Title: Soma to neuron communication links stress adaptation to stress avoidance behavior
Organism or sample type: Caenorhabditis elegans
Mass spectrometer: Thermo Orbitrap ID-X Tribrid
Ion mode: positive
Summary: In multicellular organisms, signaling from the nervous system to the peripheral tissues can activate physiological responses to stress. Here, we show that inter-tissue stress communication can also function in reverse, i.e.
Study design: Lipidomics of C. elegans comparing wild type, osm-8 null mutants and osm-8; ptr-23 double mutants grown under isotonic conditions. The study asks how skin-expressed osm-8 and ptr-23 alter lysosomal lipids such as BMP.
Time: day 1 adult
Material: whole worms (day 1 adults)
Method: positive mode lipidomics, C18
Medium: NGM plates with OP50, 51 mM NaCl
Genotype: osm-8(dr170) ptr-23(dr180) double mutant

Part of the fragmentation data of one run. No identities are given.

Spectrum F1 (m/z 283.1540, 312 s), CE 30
120.3155   100

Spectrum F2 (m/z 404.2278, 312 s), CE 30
56.0721   31 / 64.0448   33
65.9661   36 / 88.1120   100
97.0650   43 / 147.0027   31
318.1151   36

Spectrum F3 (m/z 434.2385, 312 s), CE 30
74.0746   30 / 88.1121   100
117.9316   31 / 320.1015   35
321.9866   34 / 369.1994   31
379.9618   37

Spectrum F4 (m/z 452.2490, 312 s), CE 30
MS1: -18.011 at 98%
59.0604   94 / 88.1118   78
129.0306   86 / 133.0857   100

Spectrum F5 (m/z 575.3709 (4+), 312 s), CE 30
202.1075   58 / 216.1230   66
284.1860   33 / 284.6841   29
285.1831   26 / 325.7229   16
334.7274   53 / 335.2294   16
391.7442   40 / 392.2445   17
412.2730   18 / 412.6109   15
426.2724   27 / 476.3171   13
485.2843   26 / 486.2892   12
506.6684   39 / 507.0011   29
521.8354   19 / 522.0938   14
526.3340   12 / 544.6787   26
567.3678   19 / 575.3701   100
585.3680   22 / 633.3785   14
667.7636   26 / 699.4094   20
705.7763   15 / 706.1069   20
717.9593   20 / 753.8851   11
768.4587   18 / 774.9821   15
775.4818   14 / 868.5558   12

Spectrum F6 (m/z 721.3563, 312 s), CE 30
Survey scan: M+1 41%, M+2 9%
101.8873   2 / 109.0517   2
184.0737   7 / 228.1431   2
302.0066   2 / 462.4612   2
721.3564   100

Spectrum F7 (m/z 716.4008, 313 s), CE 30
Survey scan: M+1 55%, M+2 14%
81.0334   1 / 83.0490   1
89.0595   1 / 91.0540   1
95.0492   1 / 111.0439   4
119.0855   100 / 120.0888   2
129.0544   4 / 133.0648   6
133.0850   2 / 171.0140   1
184.0732   9 / 199.1119   1
237.0970   2 / 251.1118   2
253.1253   1 / 263.1103   2
271.1368   1 / 285.1700   1
303.1805   6 / 417.2292   1

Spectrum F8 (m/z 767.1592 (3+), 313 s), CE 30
166.1594   9 / 184.0732   29
184.1694   7 / 202.1071   22
216.1229   38 / 284.1859   11
285.1824   13 / 334.7285   6
375.7675   8 / 385.2706   6
426.2726   7 / 432.7830   6
476.3168   11 / 476.8151   7
485.2876   13 / 517.3577   6
533.3366   11 / 567.3651   8
568.3627   6 / 617.9028   7
618.4084   6 / 628.7536   7
695.4494   8 / 695.7850   8
696.1176   8 / 767.1594   100
868.5601   8 / 982.5775   8
1001.1464   6 / 1001.6437   7
1002.1384   7 / 1058.1614   9
1058.6498   9 / 1059.1514   7
1151.7362   7 / 1265.7584   6

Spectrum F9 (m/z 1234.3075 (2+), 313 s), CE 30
184.1696   45 / 202.1081   17
284.1867   8 / 285.1827   18
302.1968   9 / 367.2618   10
385.2695   27 / 386.2719   7
467.3483   17 / 485.2850   8
567.3662   6 / 568.3653   7
585.3680   6 / 668.4507   11
750.5160   7 / 800.5353   8
901.5972   8 / 942.6246   8
951.6245   10 / 1042.6744   8
1043.1849   12 / 1083.7124   13
1084.2098   18 / 1084.6995   13
1234.3127   100 / 1235.8171   29
1434.9133   9 / 1435.9314   9
1718.0986   8 / 1719.0963   10
2001.3016   8 / 2002.2419   14
2003.2461   6 / 2284.4490   8
2285.4551   12 / 2286.4470   12

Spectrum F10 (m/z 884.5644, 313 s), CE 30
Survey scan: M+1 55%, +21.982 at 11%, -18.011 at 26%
125.0003   2 / 184.0731   100
185.0767   2 / 222.0907   1
368.7175   1 / 446.2312   2
645.7435   1 / 701.4722   1

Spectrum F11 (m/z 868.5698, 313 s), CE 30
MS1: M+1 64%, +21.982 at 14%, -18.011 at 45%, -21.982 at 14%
104.1067   2 / 108.1170   1
125.0003   1 / 184.0732   100
185.0768   2 / 202.1076   2
483.1969   1 / 685.4814   3
809.8700   1 / 868.5660   4

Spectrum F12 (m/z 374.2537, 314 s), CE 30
59.0604   51 / 74.0962   49
88.0719   34 / 88.1120   100
173.0189   37 / 355.7894   40

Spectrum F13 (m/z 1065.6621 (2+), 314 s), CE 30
166.1591   27 / 202.1084   22
216.1230   82 / 217.1281   8
284.1855   8 / 284.6846   7
285.1811   24 / 298.2023   36
299.2062   8 / 367.2598   13
485.2858   16 / 499.3012   19
533.3311   8 / 533.8382   10
568.3637   7 / 574.3694   7
581.3806   11 / 582.3848   6
674.9227   16 / 715.9576   7
782.4862   12 / 816.5162   10
817.0150   14 / 858.0524   12
864.5710   8 / 958.1003   11
958.5950   10 / 982.5869   9
1065.6627   100 / 1265.7753   8
1266.7587   10 / 1349.8733   7
1548.9346   8 / 1549.9844   10
1832.1223   12 / 1833.1370   21

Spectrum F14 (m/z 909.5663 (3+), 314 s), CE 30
202.1076   15 / 216.1234   25
275.1544   7 / 285.1815   17
290.8790   8 / 485.2902   14
495.9973   7 / 533.3320   10
809.5005   10 / 838.1918   12
876.1829   9 / 909.5665   100
1068.2925   8 / 1187.2799   8
1215.2418   9

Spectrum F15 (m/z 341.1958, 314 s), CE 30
67.4227   69 / 70.2726   80
93.3830   83 / 93.7626   71
209.0792   100

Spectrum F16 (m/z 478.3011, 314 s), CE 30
88.1119   100 / 141.9386   3
300.7704   3 / 335.0051   4

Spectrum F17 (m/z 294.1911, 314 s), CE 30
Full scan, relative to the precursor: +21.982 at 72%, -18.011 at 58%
174.2412   100 / 225.2594   98

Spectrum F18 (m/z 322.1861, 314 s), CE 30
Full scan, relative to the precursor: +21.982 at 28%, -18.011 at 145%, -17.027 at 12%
111.6608   86 / 131.8859   100
224.4575   90 / 316.2423   93

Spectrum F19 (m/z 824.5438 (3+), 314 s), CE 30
184.0732   100 / 184.1694   4
185.0768   4 / 202.1072   3
284.1841   2 / 285.1800   2
376.2673   1 / 385.2697   2
476.3190   1 / 476.8180   2
485.2846   1 / 517.3549   2
517.8572   1 / 518.3638   2
567.3613   1 / 568.3628   2
618.4050   2 / 618.9102   2
659.4517   2 / 696.1171   1
723.1424   1 / 723.4819   3
768.4643   1 / 790.5234   2
806.5367   2 / 824.5399   12
868.5565   1 / 1002.1490   2
1143.7499   1 / 1144.2185   1
1151.7252   1 / 1152.7324   1
1153.7322   1 / 1434.9397   1
1435.9397   1 / 1436.9172   1

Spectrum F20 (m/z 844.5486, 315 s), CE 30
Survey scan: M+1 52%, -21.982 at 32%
104.1064   1 / 125.0000   2
184.0732   100 / 185.0769   3
661.4718   2 / 844.5487   2

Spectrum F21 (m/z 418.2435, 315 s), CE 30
74.0965   45 / 87.0615   30
88.1121   100 / 99.0442   33
141.9327   29 / 191.9906   31
266.9331   33 / 296.8506   34

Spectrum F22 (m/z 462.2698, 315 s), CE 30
65.0732   40 / 88.1120   100
99.0443   49 / 102.1283   41

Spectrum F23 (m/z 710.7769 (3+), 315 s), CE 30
184.0731   100 / 202.1080   24
212.2082   6 / 216.1231   66
217.1260   7 / 219.4368   8
279.5420   7 / 284.1863   10
284.6848   11 / 285.1843   16
298.2003   14 / 325.7252   12
432.7844   14 / 485.2864   15
533.3334   13 / 533.8309   10
544.6764   10 / 567.3671   11
567.8665   7 / 568.3655   9
572.3759   9 / 574.3716   7
639.0747   7 / 639.4070   22
699.4131   8 / 710.7781   54
768.4631   11 / 774.9745   7
916.5583   14 / 917.0684   12
917.5685   11 / 926.1400   8
982.5861   15 / 1129.7354   7

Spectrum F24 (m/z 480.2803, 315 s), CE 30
51.1441   26 / 71.2090   26
80.0834   28 / 88.1121   100
99.6022   28 / 101.0600   34
181.7458   28 / 276.4909   23

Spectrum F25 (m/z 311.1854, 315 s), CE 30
96.9968   90 / 123.1170   100
148.0049   86 / 151.1485   91
217.1149   76 / 282.0434   90
306.6877   98

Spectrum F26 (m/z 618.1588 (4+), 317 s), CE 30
184.0735   31 / 191.1122   12
202.1076   27 / 284.1860   12
325.0736   12 / 334.7284   46
335.2308   13 / 375.7718   14
420.1997   12 / 426.2779   16
476.3193   27 / 485.2829   26
506.6683   37 / 507.0024   23
534.3599   16 / 618.1576   100
717.9583   13 / 718.9750   18
868.5645   22 / 987.6571   15
2211.1040   16

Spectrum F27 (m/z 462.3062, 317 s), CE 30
59.0605   51 / 88.1123   100
102.1275   97 / 123.0803   69
202.2547   55 / 207.2098   50

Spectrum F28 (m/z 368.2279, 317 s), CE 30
54.3796   80 / 88.1123   100
108.2988   85 / 118.2169   79
126.6385   76 / 151.8776   81

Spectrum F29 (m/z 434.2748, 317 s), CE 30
59.0602   100 / 60.7233   57
74.0963   86 / 74.8615   53
96.2084   63 / 100.5343   73
118.2274   64 / 286.6114   62

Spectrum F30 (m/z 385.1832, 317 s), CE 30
59.0603   42 / 70.9496   43
88.1117   100 / 123.0419   59
150.8656   42 / 181.0821   51
203.1754   43 / 286.1581   39
